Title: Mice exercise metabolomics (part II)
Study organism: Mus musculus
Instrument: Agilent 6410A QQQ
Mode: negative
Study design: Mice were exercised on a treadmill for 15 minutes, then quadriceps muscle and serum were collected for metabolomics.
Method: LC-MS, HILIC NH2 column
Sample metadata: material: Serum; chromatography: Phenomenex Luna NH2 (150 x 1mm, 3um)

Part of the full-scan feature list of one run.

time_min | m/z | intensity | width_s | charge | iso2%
20.42 | 310.904 | 2.1e3 | 58 | - | -
20.42 | 174.955 | 2.1e3 | 92 | - | -
20.42 | 339.036 | 1.0e3 | 14 | - | -
20.44 | 136.938 | 2.0e3 | 49 | - | -
20.44 | 366.889 | 1.5e3 | 62 | - | -
20.44 | 132.938 | 1.3e3 | 11 | - | -
20.45 | 336.901 | 3.0e3 | 49 | - | -
20.45 | 257.926 | 1.1e3 | 23 | - | -
20.45 | 335.904 | 9.6e2 | 38 | - | -
20.45 | 156.948 | 8.7e2 | 13 | - | -
20.47 | 312.910 | 2.4e3 | 66 | - | -
20.47 | 287.911 | 2.3e3 | 10 | - | -
20.47 | 396.867 | 1.5e3 | 64 | - | -
20.47 | 325.019 | 1.4e3 | 11 | - | -
20.47 | 503.281 | 1.1e3 | 10 | - | -
20.49 | 234.924 | 3.0e3 | 21 | - | -
20.49 | 294.997 | 9.1e2 | 6 | - | -
20.49 | 337.900 | 9.0e2 | 65 | - | -
20.52 | 258.922 | 3.6e3 | 14 | - | -
20.52 | 1040.038 | 1.0e3 | 46 | - | -
20.54 | 489.280 | 1.0e3 | 24 | - | -
20.57 | 173.959 | 1.9e3 | 82 | - | -
20.57 | 297.825 | 1.3e3 | 62 | - | -
20.57 | 196.905 | 1.1e3 | 21 | - | -
20.70 | 211.935 | 9.6e2 | 9 | - | -
20.72 | 233.925 | 3.6e3 | 9 | - | -
20.72 | 191.021 | 2.7e3 | 7 | - | -
20.72 | 426.023 | 1.8e3 | 9 | - | -
20.72 | 339.032 | 8.9e2 | 9 | - | -
20.72 | 59.018 | 8.9e2 | 19 | - | -
20.74 | 347.042 | 1.8e3 | 15 | - | -
20.74 | 487.281 | 1.2e3 | 11 | - | -
20.75 | 138.945 | 7.9e2 | 8 | - | -
20.77 | 136.936 | 2.1e3 | 9 | - | -
20.77 | 325.020 | 1.3e3 | 14 | - | -
20.77 | 332.916 | 9.0e2 | 15 | - | -
20.79 | 191.025 | 2.7e3 | 16 | - | -
20.80 | 219.849 | 1.1e3 | 29 | - | -
20.80 | 176.050 | 1.0e3 | 9 | - | -
20.82 | 214.915 | 1.4e3 | 8 | - | -
